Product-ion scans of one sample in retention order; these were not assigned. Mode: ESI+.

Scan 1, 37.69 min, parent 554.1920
220.9991 = 4
223.1236 = 5
355.0623 = 4
357.1089 = 7
371.0257 = 30
372.0832 = 24
373.0570 = 100
445.0092 = 8
446.2129 = 8
447.1046 = 60
491.4094 = 7
509.5070 = 9
535.5829 = 3
536.5704 = 7
537.5239 = 7

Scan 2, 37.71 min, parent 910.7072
283.0283 = 17
283.8938 = 12
344.8611 = 13
623.7043 = 10
624.5615 = 12
626.6322 = 10
648.5194 = 40
649.7561 = 37
650.6490 = 100
651.5651 = 37
663.4661 = 11
765.6075 = 93
780.6532 = 15
791.7620 = 18
825.4147 = 27
826.5170 = 15
849.1445 = 10
850.5872 = 17
851.8894 = 21
852.6519 = 21
874.9410 = 27
892.6056 = 23

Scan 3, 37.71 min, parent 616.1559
223.0627 = 56
224.0630 = 24
225.0576 = 46
226.0415 = 11
226.0593 = 12
227.0398 = 19
281.0498 = 43
282.0507 = 25
283.0468 = 78
284.0457 = 11
285.0454 = 17
287.0028 = 15
299.0606 = 36
300.0602 = 29
301.0573 = 86
302.0585 = 25
303.0560 = 22
355.0668 = 20
356.0685 = 18
357.0660 = 100
358.0655 = 41
359.0631 = 61

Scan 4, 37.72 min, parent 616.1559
280.9977 = 28
282.0284 = 25
283.0069 = 69
284.0892 = 20
285.0856 = 28
297.0323 = 17
298.0607 = 16
299.0408 = 79
300.0216 = 30
301.0966 = 33
303.1024 = 7
356.1358 = 8
357.0322 = 47
358.1492 = 17
359.1086 = 28
373.0623 = 22
374.1506 = 11
375.0489 = 27
377.0634 = 7
597.4685 = 14
598.5024 = 28
599.1994 = 100

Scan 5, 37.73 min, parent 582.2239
221.1825 = 14
297.2170 = 8
311.1780 = 9
371.0694 = 84
372.4445 = 12
373.1288 = 100
415.2411 = 11
429.9666 = 10
446.1317 = 23
447.2111 = 48
473.4754 = 9
501.4579 = 20
519.4222 = 63
522.5651 = 10
524.3959 = 13
526.3228 = 25
536.4788 = 15
537.4963 = 38
563.6121 = 22
564.4761 = 78
565.4529 = 12
566.1920 = 31

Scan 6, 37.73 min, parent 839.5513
184.0722 = 6
198.9732 = 100
216.9850 = 3
305.9811 = 3
373.2110 = 8
437.1988 = 4
511.2357 = 4
561.2611 = 6
583.2394 = 5

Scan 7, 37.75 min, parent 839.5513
198.9211 = 92
306.0945 = 17
379.1880 = 17
393.3522 = 27
437.2834 = 16
469.4481 = 22
511.2579 = 24
560.9486 = 31
583.2294 = 36
654.6462 = 83
663.5372 = 47
664.6136 = 28
709.4553 = 26
737.5144 = 24
754.2573 = 19
758.9436 = 20
765.4866 = 44
781.5895 = 68
792.5137 = 16
803.6532 = 30
821.5209 = 100
822.6072 = 67

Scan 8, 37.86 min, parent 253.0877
123.1197 = 5
125.1350 = 5
139.0411 = 5
168.9745 = 9
175.0148 = 11
177.0086 = 5
193.1280 = 9
194.9711 = 67
196.9131 = 15
207.2440 = 13
209.0615 = 4
210.9450 = 96
217.1837 = 15
225.1721 = 8
235.1363 = 100
236.1917 = 5

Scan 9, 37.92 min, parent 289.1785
106.1210 = 56
165.1144 = 6
171.1022 = 15
177.0578 = 6
187.0507 = 16
202.0833 = 8
207.0879 = 6
211.0888 = 15
219.1659 = 8
225.0343 = 7
228.2633 = 38
229.0692 = 10
231.1980 = 12
233.1567 = 15
239.0600 = 6
245.1021 = 11
247.2448 = 6
253.1830 = 11
255.0941 = 8
271.1525 = 100
272.0801 = 11
273.0826 = 6

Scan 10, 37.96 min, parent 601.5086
263.3080 = 4
265.2253 = 8
269.2331 = 3
270.2186 = 5
271.2917 = 5
313.2922 = 51
314.2820 = 100
315.2999 = 61
319.2855 = 4
583.6190 = 4

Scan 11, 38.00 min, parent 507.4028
155.1297 = 10
156.1984 = 5
224.9980 = 10
253.2551 = 9
283.0778 = 14
284.0207 = 7
289.3201 = 6
343.1412 = 6
419.1935 = 6
420.3391 = 17
431.4149 = 5
444.2932 = 5
447.8344 = 18
448.4766 = 18
449.5287 = 7
462.2346 = 100
463.5030 = 5
471.5048 = 7
477.4517 = 7
489.3985 = 80
490.3537 = 19
491.2155 = 22

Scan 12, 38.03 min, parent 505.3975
146.9256 = 9
222.0706 = 15
222.9810 = 17
231.9989 = 9
280.9561 = 33
281.9978 = 58
282.9803 = 100
301.0725 = 11
307.1515 = 8
308.2780 = 9
341.0961 = 29
343.2788 = 9
382.3790 = 8
401.0143 = 12
414.2512 = 27
416.7589 = 42
418.2265 = 20
419.3417 = 19
442.2933 = 12
487.5408 = 78
489.0984 = 73
497.5099 = 18

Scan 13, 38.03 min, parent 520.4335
169.1231 = 17
227.1064 = 18
281.1978 = 36
297.2793 = 17
317.1414 = 15
321.2711 = 15
328.2910 = 14
353.3231 = 15
387.3941 = 19
390.9472 = 17
416.0508 = 77
430.1396 = 16
439.3676 = 19
446.3624 = 16
447.3978 = 67
457.3506 = 83
460.1097 = 29
475.2830 = 73
483.5525 = 23
502.5612 = 100
503.4123 = 85
504.2387 = 65

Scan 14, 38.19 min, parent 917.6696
469.3452 = 47
470.3334 = 100
471.3334 = 55

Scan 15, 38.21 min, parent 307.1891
99.0924 = 9
141.0869 = 30
148.9972 = 100
166.9709 = 39
289.1688 = 24

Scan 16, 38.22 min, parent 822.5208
102.0546 = 15
184.0723 = 100
311.2355 = 10
313.2719 = 9
367.2611 = 12
623.4995 = 6
766.4380 = 5

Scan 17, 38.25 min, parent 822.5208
183.9989 = 7
293.1625 = 3
311.2205 = 4
313.2356 = 8
367.2271 = 11
459.2376 = 5
551.5976 = 3
623.5437 = 100
624.5117 = 3
627.6263 = 3
703.6691 = 3
721.5205 = 9
763.5691 = 3
765.3687 = 11
766.5359 = 5
767.6522 = 3
804.5399 = 39
805.5564 = 3
822.5330 = 6

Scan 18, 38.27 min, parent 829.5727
219.1828 = 35
221.9762 = 32
363.1611 = 41
525.3332 = 30
589.4206 = 15
599.6388 = 21
621.3328 = 14
630.5491 = 16
644.6692 = 42
657.3561 = 19
658.7347 = 16
675.4780 = 39
688.6041 = 29
728.5350 = 43
731.5793 = 27
741.3468 = 29
742.4645 = 17
769.7228 = 36
770.6770 = 29
811.0950 = 31
811.8903 = 100
812.8760 = 29

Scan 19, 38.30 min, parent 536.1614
147.0648 = 4
149.0441 = 66
167.0546 = 15
221.0832 = 14
223.0625 = 9
225.0420 = 4
239.0932 = 6
281.0499 = 81
299.0604 = 100
326.9642 = 7
341.0166 = 11
344.9747 = 29
359.0270 = 15
415.0348 = 41

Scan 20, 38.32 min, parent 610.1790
149.0441 = 23
167.0544 = 6
221.0832 = 35
225.0415 = 3
239.0936 = 17
266.9974 = 7
281.0500 = 19
285.0084 = 45
299.0605 = 26
344.9740 = 8
355.0682 = 100
400.9834 = 16
415.0352 = 7
418.9931 = 8

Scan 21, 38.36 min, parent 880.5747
282.9919 = 6
287.0228 = 8
437.1848 = 3
575.5357 = 100
599.6323 = 4
621.5781 = 10
623.5797 = 14
695.5464 = 4
779.6086 = 7
793.5673 = 4
817.7135 = 5
820.5138 = 6
822.5758 = 6
835.8290 = 4
862.5441 = 19

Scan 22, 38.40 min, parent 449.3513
85.0553 = 34
86.1108 = 13
99.0745 = 21
141.0345 = 100
142.0681 = 85
143.1480 = 15
149.0225 = 5
149.9880 = 5
289.1772 = 39
290.1440 = 98
291.1333 = 84
307.1689 = 8
308.1628 = 41
309.1844 = 35
313.3128 = 9
431.3410 = 6

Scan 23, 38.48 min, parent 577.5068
135.0421 = 18
135.9815 = 15
149.0609 = 18
161.1096 = 16
163.0881 = 16
174.9977 = 17
239.1495 = 62
240.1564 = 55
245.1792 = 17
246.2574 = 22
263.1448 = 69
264.1848 = 99
265.2004 = 41
266.2043 = 16
319.2580 = 59
320.2232 = 100
321.2204 = 54
502.5937 = 22
503.5108 = 39
521.5004 = 20
559.5095 = 32
560.4535 = 15

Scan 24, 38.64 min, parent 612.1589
149.0443 = 16
212.9480 = 3
221.0835 = 17
222.0838 = 4
223.0625 = 49
225.0413 = 11
239.0939 = 4
281.0501 = 47
283.0478 = 6
285.0083 = 20
286.0106 = 5
287.0056 = 10
297.0798 = 7
299.0604 = 64
300.0670 = 4
301.0576 = 6
355.0682 = 100
356.0690 = 20
357.0656 = 46
402.9809 = 9
417.0334 = 7

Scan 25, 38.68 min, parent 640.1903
100.1117 = 4
223.0622 = 35
281.0495 = 42
285.0091 = 4
297.0816 = 18
299.0604 = 50
355.0680 = 100
371.0988 = 6

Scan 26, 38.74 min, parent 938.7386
349.3490 = 11
359.2874 = 13
458.5241 = 21
538.5308 = 15
552.2244 = 14
636.2830 = 12
656.1274 = 13
681.6100 = 11
682.3802 = 14
720.5112 = 14
762.4131 = 14
792.6039 = 65
793.5737 = 100
794.4292 = 11
806.8676 = 12
839.8376 = 18
855.6619 = 14
866.6631 = 15
880.5825 = 12
911.8252 = 12
920.7765 = 59
931.5765 = 16

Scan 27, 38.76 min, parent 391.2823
71.0850 = 14
113.0479 = 33
148.9519 = 100
166.9687 = 21
261.0144 = 20
279.0779 = 97
373.3613 = 6

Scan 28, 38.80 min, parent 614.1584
106.0773 = 7
127.9966 = 8
139.0079 = 6
221.9575 = 7
223.0624 = 70
224.0626 = 25
225.0560 = 36
253.9519 = 8
281.0494 = 34
282.0490 = 20
283.0478 = 37
299.0605 = 64
300.0608 = 21
301.0581 = 54
355.0681 = 58
356.0693 = 30
357.0660 = 100
393.7737 = 7
410.0195 = 6
447.3376 = 12
448.3354 = 10
582.8898 = 7

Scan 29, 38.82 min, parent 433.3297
85.1077 = 31
99.1049 = 12
127.0958 = 42
141.1137 = 57
148.9913 = 42
273.9770 = 4
275.0995 = 92
289.1015 = 100
293.1481 = 23
307.1962 = 24
319.0043 = 3
320.9348 = 16
322.8872 = 10
345.0969 = 3
415.3577 = 8
416.3205 = 3

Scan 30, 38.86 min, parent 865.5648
356.1157 = 21
430.2785 = 14
489.2173 = 16
490.1732 = 15
563.1093 = 23
564.1385 = 43
577.5316 = 29
603.4453 = 15
615.6088 = 19
637.3306 = 19
680.7295 = 16
693.5979 = 17
728.2236 = 14
786.1381 = 36
791.4547 = 51
801.0649 = 18
802.3142 = 100
805.7234 = 33
807.4998 = 40
817.3949 = 15
847.6493 = 57
848.8049 = 20

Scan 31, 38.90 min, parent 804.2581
207.0972 = 3
223.0568 = 3
267.0959 = 8
281.0223 = 45
297.0386 = 16
341.0459 = 12
355.1030 = 39
371.1014 = 61
389.1853 = 5
429.0904 = 58
445.1527 = 53
503.1117 = 100
519.1490 = 21
523.2355 = 4
619.6625 = 7
725.1647 = 4
741.0834 = 64
785.7618 = 4
786.6005 = 3

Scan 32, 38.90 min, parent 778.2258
281.0245 = 14
282.0190 = 5
283.0816 = 4
297.0674 = 5
355.0666 = 8
356.0956 = 4
357.1475 = 10
371.1040 = 13
372.0969 = 8
373.0893 = 14
429.0867 = 12
430.1398 = 8
431.1231 = 15
445.1014 = 9
446.1980 = 6
447.1288 = 13
503.1218 = 12
504.1395 = 12
505.1080 = 33
521.1626 = 8
741.4749 = 5
743.0864 = 100

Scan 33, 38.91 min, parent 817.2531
219.1434 = 5
563.1354 = 7
575.5947 = 4
599.6584 = 8
600.5503 = 100
601.5958 = 42
632.6322 = 3
633.5691 = 24
645.4669 = 20
646.6279 = 5
653.1815 = 13
799.7780 = 7
800.6344 = 8

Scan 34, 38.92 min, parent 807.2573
281.0764 = 37
282.1084 = 33
282.9530 = 22
355.1389 = 25
357.1390 = 41
371.1747 = 26
372.1068 = 30
373.1133 = 39
374.1804 = 29
429.0981 = 26
430.1407 = 41
431.1014 = 38
432.1698 = 30
446.2315 = 23
447.1970 = 29
448.1351 = 42
504.1817 = 54
505.1515 = 100
506.1492 = 90
743.6073 = 34
744.2625 = 83
751.5354 = 26

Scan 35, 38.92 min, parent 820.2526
184.0724 = 25
195.0018 = 100
196.0050 = 3
222.0125 = 4
625.5154 = 8
626.5173 = 4
647.4971 = 11
648.5017 = 6

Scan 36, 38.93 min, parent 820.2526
194.9642 = 9
575.5575 = 4
625.5894 = 13
626.6748 = 6
647.5906 = 100
648.5582 = 46

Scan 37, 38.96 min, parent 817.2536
599.4927 = 100
600.5309 = 91
608.6962 = 3
624.6959 = 5
631.3175 = 4
632.6219 = 4
645.5564 = 10
754.1951 = 3
799.4382 = 6

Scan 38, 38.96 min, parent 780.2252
281.0320 = 6
282.0511 = 5
283.0651 = 9
284.0683 = 5
299.1979 = 5
343.0548 = 6
357.1147 = 5
372.2474 = 8
373.2549 = 10
430.1307 = 5
431.1717 = 12
432.2182 = 7
433.1521 = 5
447.1661 = 8
448.3332 = 6
449.1470 = 9
504.3658 = 9
505.1668 = 18
506.1301 = 16
507.2140 = 22
521.1857 = 5
745.1379 = 100

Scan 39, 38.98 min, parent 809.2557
282.1429 = 29
283.1221 = 41
284.0040 = 29
357.1052 = 39
358.1750 = 31
373.1879 = 48
374.1189 = 29
375.1560 = 33
431.1843 = 66
432.1935 = 54
433.1791 = 44
448.1441 = 67
505.0031 = 65
506.1671 = 94
507.1560 = 74
508.2269 = 77
623.5730 = 61
624.5872 = 65
637.6478 = 38
745.5714 = 44
746.3665 = 100
791.5399 = 43

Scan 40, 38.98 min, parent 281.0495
265.0186 = 19
266.9978 = 5
281.0500 = 100

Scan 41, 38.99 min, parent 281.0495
111.0783 = 4
113.1397 = 5
123.1161 = 10
153.0820 = 3
161.0453 = 4
175.1876 = 5
179.1199 = 3
193.1316 = 9
205.1119 = 4
206.1035 = 4
207.2102 = 6
209.1185 = 3
223.1293 = 12
225.2062 = 4
235.1841 = 10
239.3043 = 3
245.1469 = 27
246.2917 = 5
253.1536 = 7
262.2283 = 10
263.1460 = 100
264.1244 = 8

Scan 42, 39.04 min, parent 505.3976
223.1190 = 5
236.0707 = 6
281.0367 = 53
281.9735 = 33
283.0227 = 100
301.1138 = 8
310.0414 = 12
321.3634 = 5
323.2856 = 5
343.0680 = 9
373.0648 = 5
401.2087 = 10
415.1093 = 9
417.0337 = 61
418.1091 = 6
442.2708 = 7
447.3636 = 12
460.4492 = 22
487.4986 = 18
488.5036 = 12
489.1705 = 52
505.4019 = 6

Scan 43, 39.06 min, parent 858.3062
282.9694 = 100
284.0141 = 21
429.1730 = 12
575.5042 = 17
597.5504 = 66
598.6389 = 34
600.5733 = 15
615.5035 = 59
671.5870 = 12
672.6246 = 30
673.6161 = 96
685.2264 = 47
686.5096 = 17
741.4504 = 29
764.5645 = 13
771.5521 = 28
798.5609 = 29
799.7648 = 12
800.6323 = 11
826.4545 = 13
839.8618 = 32
840.6758 = 37

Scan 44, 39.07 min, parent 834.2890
267.1116 = 5
281.2216 = 3
355.1525 = 19
356.1713 = 9
357.1118 = 10
371.1659 = 5
429.0438 = 5
505.2152 = 6
548.8781 = 3
575.6100 = 20
647.7545 = 5
648.6848 = 6
649.5824 = 100
729.4446 = 4
747.6151 = 7
760.4352 = 3
771.4967 = 4
774.6129 = 5
798.3672 = 5
804.4355 = 5
815.7185 = 5
816.5522 = 13

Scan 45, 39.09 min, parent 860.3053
236.9221 = 15
269.2155 = 10
469.4347 = 10
575.5816 = 11
599.5545 = 14
600.5597 = 33
624.7261 = 9
657.6118 = 12
674.6448 = 13
675.5540 = 100
687.2097 = 18
688.5758 = 14
743.2053 = 20
771.5433 = 21
785.7213 = 16
786.6693 = 12
801.7943 = 16
802.5236 = 28
822.5248 = 9
841.7201 = 16
842.6285 = 78
843.5820 = 22

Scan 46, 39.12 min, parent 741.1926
184.0658 = 29
281.0588 = 19
374.3267 = 15
481.3606 = 15
484.7511 = 23
503.2763 = 36
556.6088 = 20
568.5636 = 16
569.6083 = 29
586.2998 = 20
599.6937 = 17
617.7817 = 20
642.9764 = 16
643.6101 = 63
667.4628 = 16
670.1925 = 17
681.5153 = 100
682.5229 = 22
683.6479 = 19
705.7471 = 32
722.8981 = 30
723.7468 = 57

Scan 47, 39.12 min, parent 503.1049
147.0650 = 6
149.0442 = 100
167.0547 = 21
221.0834 = 20
239.0932 = 13
281.0498 = 64
299.0605 = 83
326.9636 = 11
341.0160 = 12
344.9747 = 43
359.0274 = 19
415.0348 = 39

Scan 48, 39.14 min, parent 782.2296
507.1686 = 1
746.6017 = 1
747.2499 = 5
782.2395 = 100

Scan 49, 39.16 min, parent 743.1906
184.0476 = 17
194.9823 = 70
382.3228 = 100
383.2769 = 61
442.0252 = 19
470.5033 = 18
510.3938 = 14
512.4523 = 13
545.7173 = 12
549.6403 = 67
555.4792 = 11
571.6465 = 66
572.5797 = 21
601.4563 = 18
602.7305 = 37
644.6120 = 13
645.6173 = 47
655.9604 = 19
683.5970 = 26
698.5526 = 22
724.6500 = 26
725.6624 = 49

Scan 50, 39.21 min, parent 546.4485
346.1350 = 4
447.3148 = 100
528.4113 = 14
529.4485 = 27

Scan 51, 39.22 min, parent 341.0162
324.9855 = 38
341.0165 = 100

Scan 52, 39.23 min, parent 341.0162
267.2407 = 7
281.2229 = 10
285.3273 = 4
305.2956 = 6
322.3221 = 6
323.2445 = 14
324.9712 = 100
326.0415 = 23

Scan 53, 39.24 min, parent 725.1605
184.0161 = 40
364.2942 = 13
365.3405 = 13
519.0724 = 22
523.3879 = 16
537.6201 = 14
540.4398 = 13
541.5372 = 17
569.6448 = 12
605.7089 = 13
627.5365 = 100
637.3824 = 14
644.7264 = 12
648.4874 = 11
665.4504 = 29
666.5647 = 16
667.6824 = 17
680.0051 = 28
680.6832 = 13
706.7386 = 23
707.7094 = 53
708.6597 = 29

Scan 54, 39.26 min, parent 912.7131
286.9148 = 28
337.8636 = 7
357.3089 = 8
387.3198 = 9
651.4647 = 16
652.5469 = 47
653.4711 = 8
719.4263 = 9
727.6332 = 11
767.5836 = 13
791.5725 = 29
792.5989 = 100
793.5460 = 10
794.7743 = 8
808.8250 = 8
842.6112 = 9
849.5734 = 13
852.4525 = 14
871.2021 = 8
876.5601 = 16
894.6005 = 32
895.6653 = 15

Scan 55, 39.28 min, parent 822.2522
120.9657 = 19
184.0724 = 91
185.0753 = 4
195.0019 = 18
222.0128 = 100
223.0167 = 13
313.2672 = 4
600.5074 = 4
622.4875 = 14
623.4980 = 5

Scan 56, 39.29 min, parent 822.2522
184.0365 = 29
221.9195 = 100
222.9962 = 20
224.1591 = 8
355.1839 = 15
371.0461 = 13
575.5967 = 24
600.6461 = 8
622.6130 = 43
623.5881 = 13
627.7122 = 9
637.5070 = 9
648.5928 = 14
649.5745 = 67
650.6627 = 13
719.8376 = 9
720.5295 = 42
721.6248 = 16
763.5063 = 15
803.7460 = 20
804.7660 = 52
805.7571 = 8

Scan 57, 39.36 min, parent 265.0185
123.0342 = 10
127.0549 = 13
135.1582 = 4
137.1464 = 6
141.1608 = 4
149.1195 = 7
151.1202 = 4
165.1891 = 7
173.0894 = 4
175.1100 = 4
177.0797 = 5
187.2119 = 6
191.1944 = 9
193.1521 = 4
205.1775 = 4
219.1809 = 8
223.0141 = 18
229.1589 = 22
246.3101 = 19
247.2064 = 100
248.2806 = 4
255.1300 = 4

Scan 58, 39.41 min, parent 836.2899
355.0758 = 13
371.1436 = 7
431.1451 = 12
445.1035 = 7
532.3923 = 5
575.5983 = 11
576.7300 = 5
579.2003 = 13
580.3357 = 11
637.4614 = 5
650.6111 = 12
651.6548 = 100
663.5867 = 13
664.6139 = 9
735.5684 = 7
748.6237 = 12
800.5754 = 11
801.2915 = 13
804.5433 = 5
806.6556 = 6
817.5752 = 10
818.5861 = 16

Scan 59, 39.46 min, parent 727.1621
184.0443 = 36
375.3629 = 4
415.0505 = 4
443.2852 = 4
489.0544 = 5
523.4161 = 4
565.3132 = 5
585.6097 = 4
592.5161 = 6
607.6342 = 39
627.6832 = 4
628.7833 = 12
629.5877 = 100
663.6401 = 4
667.4435 = 6
668.3784 = 5
669.5781 = 5
681.4681 = 10
682.6139 = 8
708.6027 = 12
709.5475 = 15
711.2369 = 7

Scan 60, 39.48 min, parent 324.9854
123.1301 = 4
137.0499 = 4
165.0140 = 3
190.9733 = 4
195.1679 = 5
197.2002 = 3
211.1581 = 3
237.1374 = 3
241.0870 = 3
251.0868 = 7
261.1803 = 4
264.2640 = 5
265.1837 = 14
267.2244 = 12
279.1015 = 19
280.2718 = 12
281.0776 = 34
283.2074 = 8
289.2211 = 19
293.1382 = 4
306.2894 = 25
307.1872 = 100

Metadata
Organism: Mus musculus
Instrument: LTQ Orbitrap Velos Pro
Preparation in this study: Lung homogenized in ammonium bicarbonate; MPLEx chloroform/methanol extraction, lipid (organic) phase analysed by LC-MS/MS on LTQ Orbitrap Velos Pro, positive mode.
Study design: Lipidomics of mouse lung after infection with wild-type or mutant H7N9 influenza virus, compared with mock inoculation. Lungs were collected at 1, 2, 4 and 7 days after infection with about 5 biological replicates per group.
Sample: material: lung; method: lipidomics LC-MS/MS positive mode, LTQ Orbitrap Velos Pro; time: 2 days
Study: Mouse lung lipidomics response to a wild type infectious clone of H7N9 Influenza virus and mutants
